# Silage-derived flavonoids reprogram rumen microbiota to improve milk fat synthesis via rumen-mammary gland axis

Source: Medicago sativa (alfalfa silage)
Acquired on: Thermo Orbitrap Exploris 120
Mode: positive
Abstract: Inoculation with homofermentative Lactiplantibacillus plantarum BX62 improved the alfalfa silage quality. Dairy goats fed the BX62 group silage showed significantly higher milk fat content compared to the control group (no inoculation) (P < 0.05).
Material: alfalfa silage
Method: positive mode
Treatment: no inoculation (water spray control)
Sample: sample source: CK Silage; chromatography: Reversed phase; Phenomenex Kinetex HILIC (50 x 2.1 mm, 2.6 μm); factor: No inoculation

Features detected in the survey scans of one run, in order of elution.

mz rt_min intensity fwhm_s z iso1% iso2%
81.5205 0.04 7.0e6 12 - - -
98.9753 0.06 4.4e6 4 - - -
98.9753 0.10 4.4e6 7 - - -
102.0913 0.12 6.5e6 4 - - -
102.0913 0.19 6.1e6 4 - - -
102.0913 0.24 6.6e6 2 - - -
143.0551 0.29 2.9e6 1 - - -
143.0188 0.29 7.2e6 2 - - -
82.9972 0.29 2.0e6 1 - - -
145.0346 0.31 2.9e6 3 - - -
219.1076 0.31 6.2e6 2 1 12 16
159.0501 0.31 5.4e6 3 - - -
173.0294 0.31 3.4e6 4 - - -
319.1966 0.31 3.2e6 2 1 30 -
274.9696 0.31 2.9e6 1 - - -
307.0123 0.31 2.7e6 2 1 25 31
317.0169 0.31 1.5e6 2 - - -
245.0505 0.32 4.2e6 3 - - -
179.0223 0.32 3.0e6 3 - - -
175.0450 0.32 2.6e6 3 - - -
321.0339 0.32 2.5e6 2 - - -
221.0693 0.32 2.4e6 3 - - -
202.0923 0.32 1.9e6 2 - - -
227.0399 0.32 1.6e6 3 - - -
297.9855 0.32 1.6e6 2 - - -
202.0384 0.32 1.3e6 2 - - -
112.0681 0.32 1.3e6 3 - - -
185.0296 0.32 1.3e6 3 - - -
343.1089 0.32 7.7e6 2 1 34 22
166.0514 0.32 7.1e6 3 1 14 11
179.0400 0.32 6.9e6 3 1 15 13
202.0561 0.32 6.1e6 3 - - -
219.0539 0.32 4.8e6 3 - - -
182.0661 0.32 4.0e6 3 - - -
217.0746 0.32 3.6e6 2 - - -
361.1193 0.32 3.5e6 2 1 35 -
179.0763 0.32 3.2e6 3 - - -
263.1339 0.32 2.7e6 2 - - -
484.9983 0.32 2.6e6 2 - - -
525.0118 0.32 2.4e6 2 - - -
84.0374 0.32 2.4e6 2 - - -
91.0359 0.32 2.0e6 3 - - -
137.0295 0.32 1.9e6 3 - - -
156.0505 0.32 1.7e6 3 - - -
527.0107 0.32 1.7e6 2 1 53 -
175.0815 0.32 1.6e6 3 - - -
403.1666 0.32 1.5e6 2 - - -
215.0401 0.32 1.4e6 3 - - -
204.0535 0.32 1.3e6 2 - - -
469.0206 0.33 1.0e7 2 1 43 16
343.0211 0.33 1.0e7 2 - - -
162.0297 0.33 9.2e6 3 1 16 9
83.0386 0.33 9.2e6 2 - - -
90.5257 0.33 8.8e6 2 - - -
79.0178 0.33 8.8e6 3 - - -
468.0236 0.33 8.6e6 2 - - -
382.9988 0.33 7.5e6 2 1 35 23
72.0279 0.33 7.3e6 2 - - -
256.9647 0.33 7.3e6 2 - - -
340.9875 0.33 6.6e6 2 1 31 27
282.0136 0.33 6.5e6 2 1 18 -
116.9858 0.33 6.4e6 3 - - -
71.5295 0.33 6.0e6 2 - - -
282.9999 0.33 6.0e6 2 1 32 31
425.0116 0.33 5.3e6 2 - - -
482.9998 0.33 4.8e6 2 - - -
327.0950 0.33 4.7e6 2 - - -
200.0230 0.33 4.6e6 3 - - -
344.0222 0.33 4.2e6 2 - - -
345.0183 0.33 4.0e6 2 1 33 -
427.0104 0.33 3.9e6 2 - - -
426.0125 0.33 3.4e6 2 - - -
328.0904 0.33 3.3e6 2 - - -
141.0396 0.33 3.3e6 3 - - -
277.0081 0.33 3.2e6 2 - - -
70.5143 0.33 3.1e6 2 - - -
177.0432 0.33 3.1e6 3 - - -
484.0012 0.33 3.1e6 2 - - -
91.0446 0.33 3.0e6 3 - - -
177.0068 0.33 2.9e6 3 - - -
345.0885 0.33 2.8e6 2 1 33 -
200.0594 0.33 2.7e6 2 - - -
398.9764 0.33 2.7e6 2 - - -
568.0248 0.33 2.4e6 1 - - -
244.1029 0.33 2.4e6 3 - - -
367.0212 0.33 2.4e6 2 1 39 46
567.0244 0.33 2.3e6 1 - - -
160.0454 0.33 2.1e6 3 - - -
385.0317 0.33 2.1e6 2 1 41 -
247.0149 0.33 2.1e6 2 - - -
385.0680 0.33 2.1e6 2 - - -
569.0228 0.33 2.0e6 1 - - -
158.0124 0.33 2.0e6 2 - - -
526.0141 0.33 1.8e6 2 - - -
219.0904 0.33 1.7e6 2 - - -
289.0611 0.33 1.7e6 2 - - -
301.0612 0.33 1.7e6 3 - - -
549.0129 0.33 1.6e6 1 - - -
319.0547 0.33 1.5e6 2 - - -
301.0084 0.33 1.5e6 2 - - -
307.0624 0.33 1.4e6 2 - - -
265.0249 0.33 1.4e6 2 - - -
90.0281 0.33 1.3e6 3 - - -
307.0727 0.33 1.3e6 2 - - -
157.0345 0.33 1.3e6 3 - - -
283.0511 0.33 1.3e6 2 - - -
219.0183 0.33 1.2e6 3 - - -
102.5526 0.33 6.2e6 2 - - -
75.0322 0.33 5.5e6 2 - - -
92.0254 0.33 5.1e6 3 - - -
103.5604 0.33 3.4e6 2 - - -
338.9644 0.33 2.8e6 2 - - -
89.5447 0.33 2.8e6 3 - - -
329.1045 0.33 2.5e6 1 - - -
144.0686 0.33 2.3e6 2 - - -
95.0437 0.33 2.3e6 2 - - -
315.0886 0.33 2.2e6 2 - - -
71.5308 0.33 2.1e6 2 - - -
94.5452 0.33 2.0e6 2 - - -
139.0179 0.33 1.9e6 2 - - -
80.5174 0.33 1.9e6 2 - - -
72.0091 0.33 1.7e6 2 - - -
91.0141 0.33 1.6e6 2 - - -
117.0221 0.33 1.6e6 2 - - -
118.0349 0.33 1.5e6 2 - - -
422.9887 0.33 1.5e6 1 - - -
134.0448 0.34 7.4e6 1 - - -
322.9867 0.34 6.6e6 2 1 30 31
229.1033 0.34 5.4e6 2 1 13 -
316.0364 0.34 4.1e6 1 - - -
215.0877 0.34 3.0e6 2 - - -
115.0865 0.34 2.8e6 2 - - -
341.0389 0.34 1.7e6 1 - - -
420.9639 0.34 1.7e6 1 - - -
130.0862 0.35 7.9e6 2 - - -
263.0614 0.35 4.9e6 2 1 15 -
249.0455 0.35 2.2e6 1 - - -
122.5369 0.35 1.6e6 3 - - -
294.9296 0.35 1.5e6 1 - - -
215.0514 0.35 8.7e6 2 - - -
271.0068 0.35 3.6e6 2 - - -
376.9295 0.35 3.4e6 2 - - -
158.0298 0.35 3.0e6 2 - - -
253.9913 0.35 2.6e6 2 - - -
249.0284 0.35 1.9e6 2 - - -
291.9474 0.35 1.7e6 1 - - -
114.8930 0.36 7.9e6 2 - - -
209.9567 0.36 5.2e6 2 - - -
171.0530 0.36 4.8e6 3 - - -
253.0074 0.36 1.3e6 2 - - -
171.0167 0.37 9.1e6 3 1 4 -
185.0688 0.37 5.3e6 3 - - -
151.9511 0.37 4.9e6 2 - - -
247.9125 0.37 4.4e6 2 - - -
234.9173 0.37 3.4e6 2 - - -
324.9495 0.37 2.3e6 2 - - -
138.9383 0.37 2.2e6 2 - - -
308.9630 0.37 2.1e6 2 1 19 26
332.8946 0.37 2.0e6 2 - - -
223.9722 0.37 1.9e6 2 - - -
300.9048 0.37 1.9e6 2 - - -
167.9647 0.37 1.8e6 2 - - -
308.8501 0.37 1.8e6 2 - - -
406.9402 0.37 1.7e6 2 - - -
242.9671 0.37 1.7e6 2 - - -
261.9284 0.37 1.6e6 2 - - -
321.8454 0.37 1.5e6 2 - - -
282.9055 0.37 1.5e6 2 - - -
212.9564 0.37 1.3e6 2 - - -
179.9824 0.37 9.3e6 2 - - -
223.0246 0.37 6.7e6 2 - - -
168.9488 0.37 3.0e6 2 - - -
335.9764 0.37 2.6e6 2 - - -
273.1213 0.37 2.5e6 2 - - -
354.9605 0.37 2.3e6 2 - - -
378.9824 0.37 2.3e6 2 - - -
306.9497 0.37 1.9e6 2 - - -
293.9544 0.37 1.8e6 2 - - -
197.9755 0.37 1.7e6 2 - - -
222.9883 0.37 1.3e6 2 - - -
383.9868 0.37 1.3e6 2 - - -
256.9827 0.37 1.2e6 2 - - -
249.0371 0.38 6.6e6 3 - - -
222.0198 0.38 5.4e6 2 - - -
191.0317 0.38 5.2e6 3 - - -
241.9651 0.38 4.6e6 2 - - -
217.0680 0.38 3.6e6 5 - - -
336.9605 0.38 2.7e6 2 - - -
399.0091 0.38 2.5e6 2 - - -
231.9886 0.38 2.4e6 2 - - -
349.9921 0.38 2.2e6 2 - - -
70.0650 0.38 1.6e6 2 - - -
106.0862 0.38 1.4e6 3 - - -
309.0589 0.38 1.4e6 2 - - -
198.0527 0.39 9.0e6 2 - - -
195.0862 0.39 7.5e6 3 - - -
212.0684 0.39 5.7e6 2 - - -
204.0091 0.39 3.5e6 3 - - -
161.0210 0.39 2.5e6 2 - - -
349.1093 0.39 2.4e6 3 - - -
279.0478 0.39 2.1e6 3 - - -
127.0389 0.39 1.7e6 4 - - -
319.1058 0.39 9.0e6 2 - - -
183.0553 0.39 8.5e6 2 - - -
471.1562 0.39 7.0e6 2 1 29 -
295.0872 0.39 4.9e6 2 - - -
168.0421 0.39 4.7e6 3 - - -
303.1107 0.39 4.5e6 2 2 27 -
78.5288 0.39 4.4e6 2 - - -
392.1403 0.39 3.9e6 2 - - -
269.1349 0.39 3.8e6 2 - - -
241.1032 0.39 3.5e6 2 - - -
193.9978 0.39 3.4e6 2 - - -
395.0950 0.39 3.0e6 3 - - -
138.5500 0.39 2.8e6 2 - - -
263.6023 0.39 2.7e6 2 - - -
159.0630 0.39 2.5e6 2 - - -
129.5447 0.39 2.3e6 2 - - -
150.5589 0.39 2.3e6 2 - - -
226.5842 0.39 2.2e6 2 - - -
251.0191 0.39 2.1e6 2 - - -
366.1246 0.39 2.0e6 2 - - -
354.0799 0.39 1.9e6 2 - - -
337.0987 0.39 1.9e6 3 - - -
215.0765 0.39 1.7e6 1 - - -
320.1191 0.39 1.6e6 2 - - -
380.1403 0.39 1.6e6 2 - - -
151.0568 0.39 1.6e6 2 - - -
204.0711 0.39 1.5e6 2 - - -
311.0999 0.39 1.3e6 2 - - -
343.1713 0.40 6.7e6 2 - - -
244.1031 0.40 5.8e6 2 - - -
203.1125 0.40 5.6e6 3 - - -
172.0454 0.40 5.4e6 5 - - -
186.0610 0.40 5.4e6 3 - - -
218.0872 0.40 5.1e6 2 - - -
394.1558 0.40 5.0e6 2 - - -
256.1027 0.40 4.9e6 2 - - -
315.1402 0.40 4.5e6 2 - - -
387.1439 0.40 4.1e6 2 - - -
216.0717 0.40 3.8e6 2 - - -
370.1818 0.40 3.7e6 2 - - -
246.0994 0.40 3.7e6 2 - - -
365.0847 0.40 3.2e6 3 - - -
255.1192 0.40 3.0e6 2 - - -
285.1120 0.40 2.5e6 3 - - -
290.1086 0.40 2.4e6 2 - - -
386.1599 0.40 2.2e6 1 - - -
422.1518 0.40 2.1e6 2 - - -
99.0421 0.40 2.0e6 2 - - -
345.1503 0.40 1.8e6 2 - - -
436.1497 0.40 1.7e6 2 - - -
205.0742 0.40 1.6e6 2 - - -
87.5341 0.40 1.6e6 2 - - -
334.1351 0.40 1.6e6 2 - - -
337.1342 0.40 1.5e6 2 - - -
257.0809 0.40 1.5e6 2 - - -
216.0541 0.40 8.1e6 2 - - -
244.0493 0.40 6.2e6 2 - - -
81.0334 0.40 5.9e6 4 - - -
214.0388 0.40 5.6e6 2 - - -
205.0557 0.40 5.4e6 2 - - -
145.0990 0.40 5.1e6 3 - - -
191.0227 0.40 4.7e6 2 - - -
232.0488 0.40 3.7e6 3 - - -
240.1082 0.40 3.7e6 1 - - -
115.0239 0.40 3.5e6 2 - - -
219.0716 0.40 3.5e6 2 - - -
271.0965 0.40 3.4e6 2 - - -
230.0872 0.40 3.4e6 2 - - -
232.1028 0.40 3.1e6 3 - - -
189.0607 0.40 3.0e6 2 - - -
367.1086 0.40 2.9e6 2 - - -
108.0387 0.40 2.8e6 2 - - -
386.2140 0.40 2.7e6 1 - - -
156.0503 0.40 2.7e6 2 - - -
400.0682 0.40 2.6e6 2 - - -
99.0334 0.40 2.3e6 2 - - -
215.0399 0.40 2.2e6 2 - - -
346.2445 0.40 2.2e6 2 - - -
311.0655 0.40 2.2e6 2 - - -
180.0998 0.40 1.9e6 3 - - -
228.0720 0.40 1.9e6 2 - - -
274.1054 0.40 1.9e6 2 - - -
438.1288 0.40 1.8e6 4 - - -
384.0910 0.40 1.8e6 2 - - -
125.0250 0.40 1.8e6 2 - - -
235.0666 0.40 1.8e6 2 - - -
361.1283 0.40 1.8e6 1 - - -
360.2242 0.40 1.7e6 2 - - -
410.1344 0.40 1.7e6 2 - - -
336.0965 0.40 1.7e6 2 - - -
313.1525 0.40 1.6e6 2 - - -
375.1443 0.40 1.6e6 2 - - -
131.1178 0.40 1.3e6 3 - - -
374.2136 0.40 1.3e6 2 - - -
290.0911 0.40 1.2e6 1 - - -
293.0544 0.41 1.0e7 3 - - -
246.0648 0.41 9.2e6 2 - - -
112.0505 0.41 8.5e6 2 - - -
159.0501 0.41 5.2e6 2 - - -
233.0502 0.41 4.7e6 3 - - -
158.9963 0.41 4.6e6 3 - - -
159.0327 0.41 4.3e6 3 - - -
307.0882 0.41 3.3e6 2 - - -
86.5176 0.41 3.1e6 2 - - -
353.1835 0.41 3.0e6 1 - - -
383.0862 0.41 2.9e6 2 - - -
440.1452 0.41 2.8e6 2 1 38 -
264.0750 0.41 2.8e6 2 - - -
221.0332 0.41 2.8e6 2 - - -
323.0647 0.41 2.7e6 2 - - -
188.0230 0.41 2.6e6 2 - - -
205.0384 0.41 2.4e6 1 - - -
235.0479 0.41 2.4e6 6 - - -
263.0525 0.41 2.4e6 4 - - -
323.1943 0.41 2.4e6 2 - - -
167.0520 0.41 2.3e6 3 - - -
331.1717 0.41 2.2e6 2 - - -
183.1125 0.41 2.0e6 9 - - -
273.1118 0.41 2.0e6 2 - - -
262.0599 0.41 1.9e6 1 - - -
202.0386 0.41 1.7e6 2 - - -
351.0694 0.41 1.7e6 3 - - -
275.2078 0.41 1.7e6 2 - - -
95.5229 0.41 1.7e6 2 - - -
487.1336 0.41 1.6e6 2 - - -
263.0436 0.41 1.5e6 2 - - -
341.0757 0.41 1.5e6 1 - - -
248.0803 0.41 1.4e6 3 - - -
395.1698 0.41 1.4e6 2 - - -
321.0589 0.41 1.4e6 5 - - -
258.1447 0.41 1.3e6 6 - - -
249.0639 0.41 1.3e6 3 - - -
241.0583 0.41 1.3e6 5 - - -
286.1505 0.41 1.3e6 5 - - -
140.0018 0.42 9.2e6 4 - - -
98.9752 0.42 8.9e6 3 - - -
187.1076 0.42 7.9e6 4 - - -
303.2278 0.42 7.0e6 2 - - -
255.0742 0.42 6.1e6 4 - - -
219.0176 0.42 5.2e6 2 - - -
170.0123 0.42 5.0e6 2 - - -
219.1339 0.42 4.4e6 4 - - -
203.1024 0.42 3.8e6 4 - - -
191.0397 0.42 3.4e6 3 - - -
174.1123 0.42 3.3e6 4 - - -
279.0387 0.42 3.0e6 2 - - -
249.0283 0.42 2.9e6 4 - - -
402.1908 0.42 2.7e6 1 - - -
263.0610 0.42 2.7e6 3 - - -
275.0528 0.42 2.7e6 5 - - -
146.0923 0.42 2.7e6 2 - - -
377.1596 0.42 2.7e6 1 - - -
200.0231 0.42 2.6e6 2 - - -
77.0203 0.42 2.3e6 2 - - -
231.0178 0.42 2.2e6 2 - - -
233.0867 0.42 2.0e6 1 - - -
203.0395 0.42 2.0e6 2 - - -
218.0334 0.42 2.0e6 3 - - -
219.0536 0.42 2.0e6 3 - - -
408.1710 0.42 1.9e6 2 - - -
388.2295 0.42 1.9e6 2 - - -
306.0857 0.42 1.9e6 2 - - -
146.5385 0.42 1.9e6 3 - - -
304.1242 0.42 1.8e6 3 - - -
78.5201 0.42 1.6e6 1 - - -
390.1914 0.42 1.4e6 2 - - -
234.5731 0.42 1.4e6 3 - - -
207.0173 0.42 1.4e6 1 - - -
236.1490 0.42 1.4e6 3 - - -
101.0595 0.42 1.3e6 2 - - -
219.1085 0.42 6.8e6 3 - - -
203.1501 0.42 6.5e6 13 - - -
418.2226 0.42 5.2e6 2 - - -
278.0909 0.42 4.1e6 2 - - -
94.5150 0.42 3.3e6 2 - - -
217.1284 0.42 3.3e6 4 - - -
126.0663 0.42 3.2e6 5 - - -
416.2069 0.42 3.2e6 2 - - -
106.0230 0.42 2.8e6 1 - - -
148.1160 0.42 2.7e6 9 - - -
115.0864 0.42 2.7e6 9 - - -
127.0284 0.42 2.6e6 2 - - -
208.0136 0.42 2.5e6 1 - - -
115.5203 0.42 2.3e6 2 - - -
85.5097 0.42 2.1e6 1 - - -
231.0268 0.42 2.0e6 5 - - -
350.1120 0.42 1.7e6 3 - - -
336.1326 0.42 1.6e6 1 - - -
424.1491 0.42 1.6e6 2 - - -
162.0761 0.42 1.4e6 5 - - -
332.2542 0.42 1.3e6 2 - - -
420.2015 0.42 1.2e6 2 - - -
230.0699 0.43 1.0e7 3 - - -
301.1432 0.43 6.0e6 2 - - -
133.0316 0.43 4.5e6 3 - - -
253.1296 0.43 4.3e6 24 - - -
148.0425 0.43 4.1e6 6 - - -
391.1748 0.43 3.9e6 2 - - -
